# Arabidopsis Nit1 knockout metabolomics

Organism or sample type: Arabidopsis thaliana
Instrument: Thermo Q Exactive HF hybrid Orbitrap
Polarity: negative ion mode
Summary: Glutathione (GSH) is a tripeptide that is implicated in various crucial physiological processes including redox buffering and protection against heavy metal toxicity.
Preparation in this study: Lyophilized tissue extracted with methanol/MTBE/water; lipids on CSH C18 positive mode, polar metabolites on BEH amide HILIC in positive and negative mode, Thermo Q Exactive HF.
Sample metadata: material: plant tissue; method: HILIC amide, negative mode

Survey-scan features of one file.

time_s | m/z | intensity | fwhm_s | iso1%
23 | 146.9650 | 7.3e5 | 17 | -
23 | 112.9845 | 5.0e5 | 20 | 3
23 | 119.9459 | 4.6e5 | 10 | -
23 | 132.8668 | 3.3e5 | 9 | -
24 | 118.9231 | 2.7e5 | 3 | -
25 | 61.9871 | 3.1e6 | 2 | -
25 | 101.9326 | 5.9e5 | 13 | -
26 | 144.9225 | 1.7e6 | 5 | -
28 | 92.9268 | 2.7e5 | 25 | -
28 | 119.9065 | 2.2e5 | 21 | -
28 | 115.9196 | 1.8e6 | 13 | -
28 | 162.8383 | 5.9e5 | 19 | -
28 | 98.9382 | 3.4e5 | 4 | -
28 | 173.9255 | 3.0e5 | 43 | -
29 | 132.8669 | 2.7e5 | 2 | -
30 | 129.9353 | 2.2e5 | 29 | -
30 | 144.9225 | 2.1e6 | 4 | -
30 | 128.0343 | 2.0e6 | 19 | -
32 | 115.9196 | 1.9e6 | 4 | -
32 | 101.9326 | 7.5e5 | 8 | -
32 | 134.8936 | 3.9e5 | 5 | -
32 | 99.9246 | 3.9e5 | 24 | -
33 | 144.9225 | 2.1e6 | 2 | -
33 | 134.8938 | 3.9e5 | 2 | -
33 | 153.8677 | 3.7e5 | 22 | -
33 | 116.9198 | 2.2e5 | 4 | -
35 | 98.9382 | 3.1e5 | 2 | -
36 | 98.9380 | 3.6e5 | 4 | -
37 | 144.9225 | 2.2e6 | 6 | -
37 | 116.9274 | 2.0e6 | 29 | -
37 | 101.9326 | 8.5e5 | 14 | -
37 | 99.9247 | 3.5e5 | 3 | -
38 | 117.9276 | 2.4e5 | 27 | -
38 | 118.9231 | 3.8e5 | 9 | -
39 | 169.8333 | 3.4e5 | 35 | -
39 | 112.9846 | 4.7e5 | 3 | -
40 | 115.9196 | 2.1e6 | 8 | -
40 | 146.9650 | 7.8e5 | 20 | -
40 | 98.9380 | 3.5e5 | 4 | -
40 | 248.9220 | 2.5e5 | 40 | -
40 | 144.9225 | 2.4e6 | 2 | 1
40 | 145.9227 | 2.8e5 | 29 | 10
41 | 116.9198 | 2.6e5 | 11 | -
42 | 144.9225 | 2.1e6 | 2 | -
42 | 115.9196 | 2.0e6 | 2 | -
42 | 92.9268 | 2.6e5 | 5 | -
43 | 119.9459 | 4.9e5 | 15 | -
43 | 98.9380 | 3.5e5 | 6 | -
43 | 167.8360 | 3.0e5 | 35 | -
43 | 132.8668 | 3.3e5 | 18 | -
44 | 165.0198 | 5.1e5 | 2 | 10
44 | 237.0166 | 2.5e5 | 2 | -
44 | 112.9846 | 4.6e5 | 3 | -
44 | 169.0149 | 2.3e5 | 2 | -
45 | 118.0036 | 2.1e6 | 3 | 5
45 | 141.0197 | 2.0e6 | 2 | 8
45 | 140.0245 | 3.1e5 | 2 | -
45 | 239.0323 | 2.6e5 | 3 | -
45 | 144.9225 | 2.1e6 | 4 | -
45 | 161.0097 | 1.1e6 | 2 | 8
45 | 146.9650 | 7.8e5 | 2 | -
45 | 119.9459 | 4.9e5 | 2 | -
46 | 109.9985 | 1.4e6 | 2 | -
46 | 155.0355 | 3.5e5 | 2 | -
46 | 222.0420 | 2.3e5 | 2 | 13
46 | 116.0243 | 2.9e6 | 2 | 7
46 | 130.0401 | 2.2e5 | 2 | -
47 | 108.9854 | 3.1e6 | 2 | 4
47 | 128.0343 | 1.9e6 | 4 | -
47 | 144.0194 | 5.8e5 | 3 | 8
47 | 81.9744 | 4.6e5 | 2 | -
47 | 152.0093 | 3.0e5 | 2 | -
47 | 220.8871 | 2.6e6 | 3 | -
47 | 197.8075 | 2.4e6 | 12 | -
47 | 108.9855 | 2.3e6 | 2 | 5
47 | 195.8104 | 1.9e6 | 5 | -
47 | 222.8842 | 1.5e6 | 3 | -
47 | 198.8738 | 1.2e6 | 3 | -
47 | 199.8045 | 1.2e6 | 5 | -
47 | 153.8677 | 6.4e5 | 12 | -
47 | 117.0196 | 5.7e5 | 2 | -
47 | 121.0033 | 4.5e5 | 2 | -
47 | 155.8648 | 4.2e5 | 6 | -
47 | 200.8709 | 4.0e5 | 3 | -
47 | 100.9629 | 3.3e5 | 2 | -
47 | 102.9492 | 3.2e5 | 2 | -
47 | 224.8814 | 2.6e5 | 3 | -
47 | 82.9528 | 2.3e5 | 2 | -
48 | 198.9049 | 2.9e6 | 2 | -
48 | 215.9316 | 2.5e6 | 2 | -
48 | 200.9020 | 1.9e6 | 2 | -
48 | 217.9287 | 1.7e6 | 2 | -
48 | 247.9574 | 4.5e5 | 2 | -
48 | 451.8953 | 3.6e5 | 2 | -
48 | 479.9268 | 3.2e5 | 2 | -
48 | 449.8983 | 3.1e5 | 2 | -
48 | 202.8991 | 3.1e5 | 2 | -
48 | 201.8016 | 2.9e5 | 5 | -
48 | 219.9258 | 2.7e5 | 2 | -
48 | 100.9257 | 2.6e5 | 2 | -
48 | 100.9413 | 2.6e5 | 2 | -
48 | 94.0035 | 9.0e5 | 3 | -
48 | 118.0148 | 4.9e5 | 2 | -
48 | 100.9269 | 2.3e5 | 2 | -
49 | 132.0193 | 3.0e6 | 2 | 6
50 | 163.9474 | 2.1e6 | 2 | 3
50 | 112.9982 | 5.7e5 | 2 | -
50 | 111.9851 | 5.1e5 | 1 | -
50 | 183.9260 | 4.0e5 | 2 | -
50 | 128.9642 | 7.7e5 | 2 | 4
50 | 119.9459 | 4.2e5 | 2 | -
50 | 101.9326 | 7.2e5 | 2 | -
50 | 146.0350 | 3.9e5 | 2 | -
51 | 85.9984 | 3.3e5 | 2 | -
51 | 168.0196 | 3.3e5 | 2 | -
52 | 132.8668 | 3.4e5 | 6 | -
52 | 173.9255 | 3.0e5 | 8 | -
52 | 165.0401 | 3.5e5 | 4 | 4
53 | 313.0789 | 2.9e5 | 3 | -
53 | 61.9870 | 3.1e6 | 2 | -
53 | 144.9225 | 2.1e6 | 6 | -
53 | 115.9196 | 1.9e6 | 8 | -
53 | 119.9459 | 4.3e5 | 3 | -
53 | 239.0597 | 4.3e5 | 3 | -
54 | 116.9198 | 2.3e5 | 4 | 9
54 | 101.9326 | 8.4e5 | 5 | -
54 | 146.9650 | 6.6e5 | 11 | -
55 | 233.1546 | 3.7e5 | 3 | -
55 | 109.9985 | 3.2e5 | 2 | -
55 | 272.0052 | 5.4e5 | 2 | -
56 | 458.1034 | 4.7e5 | 2 | 23
56 | 119.0240 | 3.8e5 | 6 | -
56 | 123.0012 | 2.4e5 | 2 | -
56 | 116.0243 | 3.0e6 | 2 | 7
56 | 118.0400 | 2.1e6 | 2 | 6
56 | 144.0557 | 1.5e6 | 2 | 7
56 | 142.0401 | 1.1e6 | 2 | 8
56 | 156.0559 | 6.0e5 | 2 | 9
56 | 115.0291 | 5.0e5 | 2 | -
56 | 147.0304 | 4.0e5 | 2 | -
57 | 128.0343 | 2.3e6 | 22 | -
57 | 134.8936 | 1.6e6 | 4 | -
57 | 239.1289 | 1.4e6 | 2 | 14
57 | 101.9326 | 9.3e5 | 8 | 7
57 | 444.1062 | 6.2e5 | 1 | 23
57 | 89.0133 | 5.6e5 | 2 | -
57 | 383.1900 | 5.5e5 | 1 | -
57 | 160.8412 | 5.3e5 | 13 | 10
57 | 136.8907 | 5.0e5 | 4 | -
57 | 402.1639 | 4.7e5 | 2 | 34
57 | 140.0244 | 4.5e5 | 2 | -
57 | 92.9268 | 3.6e5 | 11 | -
57 | 117.0447 | 3.6e5 | 4 | -
57 | 130.9976 | 3.4e5 | 3 | -
57 | 169.0512 | 2.9e5 | 2 | -
57 | 183.0670 | 2.6e5 | 2 | -
57 | 248.9219 | 2.4e5 | 16 | -
57 | 257.0431 | 2.2e5 | 1 | -
57 | 94.9239 | 2.2e5 | 6 | -
57 | 116.9274 | 2.8e6 | 11 | -
57 | 115.9196 | 1.8e6 | 5 | -
57 | 231.9316 | 1.8e6 | 5 | -
57 | 239.0597 | 9.9e5 | 2 | -
57 | 112.9845 | 8.0e5 | 13 | -
57 | 132.8668 | 7.8e5 | 3 | -
57 | 355.1587 | 6.0e5 | 2 | -
57 | 134.8640 | 4.9e5 | 4 | -
57 | 98.9380 | 4.6e5 | 11 | -
57 | 187.9413 | 4.2e5 | 5 | -
57 | 416.0751 | 4.0e5 | 1 | -
57 | 169.8333 | 3.7e5 | 11 | -
57 | 314.1304 | 3.4e5 | 2 | -
57 | 118.9231 | 3.4e5 | 5 | -
57 | 418.0720 | 3.3e5 | 1 | -
57 | 167.8360 | 3.1e5 | 11 | -
57 | 117.9276 | 3.0e5 | 13 | 9
57 | 213.8794 | 2.9e5 | 3 | -
57 | 221.9027 | 2.8e5 | 5 | -
57 | 374.1325 | 2.8e5 | 2 | -
57 | 223.0282 | 2.6e5 | 2 | -
57 | 283.2645 | 2.6e5 | 2 | -
57 | 225.9670 | 2.5e5 | 2 | -
57 | 136.8622 | 2.4e5 | 3 | -
58 | 107.0239 | 2.2e6 | 2 | 6
58 | 155.0606 | 1.6e6 | 2 | 10
58 | 102.9312 | 2.4e5 | 2 | -
58 | 144.9225 | 2.3e6 | 9 | -
58 | 257.8194 | 1.2e6 | 13 | -
58 | 255.8223 | 1.2e6 | 13 | -
58 | 252.1243 | 3.4e5 | 2 | -
58 | 393.2783 | 2.9e5 | 2 | -
58 | 145.9227 | 2.8e5 | 15 | 12
58 | 253.2175 | 2.2e5 | 2 | -
59 | 339.2002 | 3.0e5 | 3 | 23
59 | 105.0447 | 2.5e5 | 2 | -
59 | 169.0400 | 1.8e6 | 2 | 10
59 | 132.0557 | 1.0e6 | 3 | 8
59 | 157.0511 | 4.8e5 | 3 | 9
59 | 131.0353 | 3.2e5 | 2 | -
59 | 159.0555 | 2.6e5 | 2 | -
59 | 171.0305 | 2.5e5 | 2 | -
59 | 171.0669 | 2.4e5 | 3 | -
60 | 152.0279 | 2.9e6 | 2 | 7
60 | 66.0085 | 2.8e6 | 2 | -
60 | 120.0556 | 1.5e6 | 2 | 8
60 | 321.2108 | 7.0e5 | 2 | -
60 | 185.0173 | 6.4e5 | 2 | -
60 | 159.0668 | 4.5e5 | 3 | 8
60 | 125.0169 | 3.8e5 | 2 | -
60 | 145.0511 | 3.1e5 | 3 | -
60 | 106.0399 | 2.9e5 | 2 | -
60 | 228.8482 | 2.8e5 | 2 | -
60 | 226.8511 | 2.7e5 | 2 | -
60 | 362.0975 | 2.4e5 | 2 | -
60 | 134.0714 | 2.3e5 | 2 | -
60 | 94.0286 | 2.3e5 | 4 | -
60 | 163.9074 | 2.1e5 | 2 | -
60 | 307.1952 | 4.7e5 | 2 | 16
60 | 325.1846 | 3.9e5 | 6 | 20
60 | 267.1241 | 3.4e5 | 2 | -
60 | 115.0026 | 2.5e5 | 3 | -
61 | 162.0408 | 1.5e6 | 2 | -
61 | 134.0350 | 1.4e6 | 3 | 7
61 | 239.0925 | 6.7e5 | 3 | 13
61 | 123.0553 | 3.2e5 | 3 | -
61 | 146.0350 | 2.7e5 | 5 | -
61 | 161.0461 | 2.6e5 | 2 | -
61 | 109.0396 | 3.4e6 | 2 | 5
61 | 138.0121 | 2.6e6 | 2 | 4
61 | 181.0500 | 2.1e6 | 2 | 10
61 | 65.0132 | 8.7e5 | 2 | -
61 | 195.1022 | 7.2e5 | 2 | -
61 | 148.0507 | 6.3e5 | 3 | 9
61 | 337.2059 | 5.8e5 | 2 | -
61 | 135.0190 | 5.1e5 | 2 | -
61 | 114.0185 | 2.9e5 | 2 | -
61 | 226.1083 | 2.8e5 | 2 | -
61 | 97.0032 | 2.4e5 | 2 | -
62 | 92.0242 | 9.3e5 | 3 | -
62 | 138.0186 | 7.4e5 | 2 | -
62 | 120.0192 | 6.5e5 | 2 | -
62 | 279.1637 | 4.2e5 | 2 | -
62 | 206.9965 | 3.9e5 | 2 | -
62 | 82.0286 | 3.9e5 | 4 | -
62 | 268.9431 | 3.5e5 | 2 | -
62 | 131.0007 | 3.1e5 | 2 | -
62 | 102.9308 | 2.3e5 | 5 | 14
62 | 95.0239 | 2.7e6 | 2 | 4
62 | 122.0349 | 2.7e6 | 2 | 6
62 | 91.0025 | 2.0e6 | 26 | -
62 | 184.0510 | 1.8e6 | 2 | 10
62 | 161.0428 | 7.8e5 | 2 | -
62 | 108.0192 | 6.5e5 | 2 | -
62 | 69.0081 | 4.1e5 | 2 | -
62 | 157.0399 | 3.7e5 | 2 | -
62 | 80.0242 | 2.9e5 | 2 | -
62 | 81.0082 | 2.8e5 | 2 | -
62 | 106.0399 | 2.9e6 | 1 | 5
62 | 428.0926 | 1.4e6 | 2 | 19
62 | 98.0236 | 1.1e6 | 2 | 5
62 | 309.1745 | 1.0e6 | 2 | 13
62 | 221.0453 | 5.1e5 | 2 | -
62 | 176.8742 | 3.8e5 | 2 | -
62 | 156.0307 | 2.7e5 | 2 | -
63 | 106.0399 | 1.6e6 | 3 | 10
63 | 186.9031 | 3.9e5 | 2 | -
63 | 121.0284 | 1.6e6 | 2 | 7
63 | 92.0242 | 1.1e6 | 3 | 4
63 | 350.1259 | 3.2e5 | 2 | -
63 | 346.1129 | 2.8e5 | 2 | -
64 | 178.8798 | 3.1e6 | 5 | 2
64 | 158.9002 | 2.4e6 | 3 | 6
64 | 158.9241 | 1.3e6 | 2 | -
64 | 200.8806 | 1.2e6 | 4 | 2
64 | 155.9056 | 1.1e6 | 3 | -
64 | 285.8411 | 9.1e5 | 3 | -
64 | 201.8762 | 7.8e5 | 4 | -
64 | 224.0926 | 6.3e5 | 2 | -
64 | 197.8862 | 5.1e5 | 4 | -
64 | 244.9092 | 3.6e5 | 3 | -
64 | 227.8654 | 3.4e5 | 3 | -
64 | 228.8639 | 3.2e5 | 3 | -
64 | 381.2322 | 2.6e5 | 2 | -
64 | 138.9396 | 1.4e6 | 3 | 2
64 | 465.3047 | 3.4e5 | 2 | -
64 | 142.9523 | 3.3e5 | 2 | -
64 | 233.8570 | 2.7e5 | 3 | -
65 | 169.0135 | 4.1e5 | 2 | -
65 | 191.0491 | 1.1e6 | 2 | -
65 | 440.0661 | 9.4e5 | 2 | 19
65 | 231.0509 | 5.4e5 | 2 | 10
65 | 353.2007 | 4.8e5 | 2 | 19
65 | 147.0476 | 4.1e5 | 2 | -
65 | 97.0396 | 2.5e5 | 2 | -
66 | 264.8301 | 2.4e6 | 2 | -
66 | 266.8268 | 1.1e6 | 2 | -
66 | 206.8542 | 7.9e5 | 5 | -
66 | 184.0510 | 5.0e5 | 2 | -
66 | 208.8504 | 2.4e5 | 3 | -
66 | 241.8615 | 2.3e5 | 2 | -
66 | 235.0546 | 2.2e5 | 2 | -
66 | 339.2655 | 2.8e6 | 2 | 21
66 | 107.0239 | 2.7e6 | 2 | 6
66 | 241.8235 | 1.4e6 | 2 | -
66 | 243.8205 | 9.5e5 | 2 | -
66 | 301.8350 | 5.0e5 | 2 | -
66 | 186.9031 | 4.2e5 | 3 | -
66 | 142.9129 | 3.6e5 | 3 | -
66 | 129.0183 | 3.5e5 | 3 | -
66 | 200.0196 | 2.8e5 | 2 | -
66 | 303.8317 | 2.3e5 | 2 | -
66 | 225.8529 | 2.2e5 | 2 | -
67 | 325.1846 | 6.7e5 | 3 | -
67 | 176.8742 | 6.6e5 | 4 | -
67 | 218.8170 | 6.4e5 | 2 | -
67 | 220.8140 | 6.2e5 | 2 | -
67 | 160.9036 | 4.4e5 | 3 | -
67 | 183.8477 | 4.4e5 | 4 | -
67 | 402.2615 | 3.8e5 | 2 | -
67 | 185.8446 | 2.8e5 | 3 | -
67 | 375.2424 | 2.7e5 | 2 | -
67 | 116.9274 | 1.7e6 | 9 | -
67 | 98.0236 | 1.3e6 | 2 | 4
67 | 411.0575 | 7.7e5 | 2 | 18
67 | 278.8287 | 6.5e5 | 3 | -
67 | 280.8256 | 4.5e5 | 3 | -
67 | 119.9459 | 3.0e5 | 6 | -
67 | 73.0282 | 2.6e5 | 5 | -
67 | 152.0167 | 2.6e5 | 2 | -
67 | 164.0112 | 2.3e5 | 2 | -
68 | 267.1605 | 8.2e5 | 2 | 17
68 | 120.0556 | 7.9e5 | 2 | -
68 | 101.9326 | 7.8e5 | 5 | -
68 | 290.0422 | 7.7e5 | 2 | -
68 | 257.8194 | 6.3e5 | 3 | -
68 | 397.2268 | 3.1e5 | 2 | -
68 | 106.0399 | 9.1e5 | 2 | 7
68 | 311.1690 | 7.4e5 | 2 | 19
68 | 255.8223 | 6.4e5 | 3 | -
68 | 92.0242 | 4.7e5 | 2 | -
68 | 98.9380 | 3.8e5 | 4 | -
68 | 155.8733 | 2.8e5 | 6 | -
68 | 259.8164 | 2.1e5 | 3 | -
69 | 115.9196 | 1.8e6 | 4 | -
69 | 84.0078 | 1.7e6 | 1 | 10
69 | 112.9869 | 9.4e5 | 2 | -
69 | 144.9225 | 2.5e6 | 5 | -
69 | 72.9918 | 2.5e6 | 1 | 4
69 | 145.0133 | 8.0e5 | 1 | 11
69 | 146.9957 | 6.2e5 | 2 | -
69 | 241.0121 | 3.7e5 | 3 | -
69 | 148.9928 | 2.4e5 | 2 | -
69 | 174.0152 | 2.3e5 | 2 | -
69 | 164.8991 | 2.9e6 | 2 | -
69 | 259.0033 | 2.5e6 | 3 | 8
69 | 363.9308 | 8.9e5 | 1 | -
69 | 75.0075 | 8.3e5 | 1 | -
69 | 365.9274 | 6.5e5 | 1 | -
69 | 166.8962 | 4.8e5 | 2 | -
69 | 139.9980 | 3.5e5 | 1 | 16
69 | 205.0350 | 2.9e5 | 2 | -
69 | 111.0076 | 2.4e5 | 2 | -
70 | 99.0076 | 2.4e6 | 3 | 6
70 | 103.0025 | 1.7e6 | 3 | 4
70 | 347.0260 | 1.6e6 | 2 | 12
70 | 89.0232 | 8.3e5 | 3 | -
70 | 149.9680 | 3.1e5 | 2 | -
70 | 182.0089 | 3.0e5 | 2 | -
70 | 71.0126 | 3.0e5 | 3 | -
70 | 360.8621 | 2.8e5 | 3 | -
70 | 219.0144 | 2.7e5 | 3 | -
70 | 251.0410 | 2.4e5 | 3 | -
70 | 362.8592 | 2.2e5 | 3 | -
70 | 116.9274 | 1.4e6 | 3 | -
70 | 540.1520 | 5.2e5 | 2 | 35
70 | 136.8907 | 3.3e5 | 8 | -
71 | 144.9225 | 2.5e6 | 2 | -
71 | 197.8075 | 1.7e6 | 7 | 3
71 | 195.8104 | 1.3e6 | 7 | 3
71 | 540.2280 | 7.4e5 | 2 | 24
71 | 576.1288 | 7.0e5 | 2 | 33
71 | 586.1577 | 6.6e5 | 2 | 28
71 | 177.9906 | 4.6e5 | 2 | -
71 | 603.1482 | 3.1e5 | 2 | 39
71 | 509.1570 | 2.6e5 | 2 | 24
71 | 108.0192 | 1.9e6 | 2 | -
71 | 153.8677 | 5.5e5 | 6 | -
71 | 419.0673 | 5.3e5 | 2 | -
71 | 208.9693 | 4.9e5 | 2 | -
71 | 98.9380 | 4.6e5 | 3 | -
71 | 118.9231 | 2.5e5 | 7 | -
71 | 385.1296 | 2.3e5 | 2 | -
71 | 239.1149 | 2.1e5 | 2 | -
72 | 411.0574 | 1.8e6 | 2 | 19
72 | 68.0129 | 7.6e5 | 2 | -
72 | 257.8194 | 7.1e5 | 2 | -
72 | 255.8223 | 7.0e5 | 3 | -
72 | 208.8499 | 6.6e5 | 2 | -
72 | 206.8520 | 4.9e5 | 2 | -
72 | 259.8163 | 2.1e5 | 3 | -
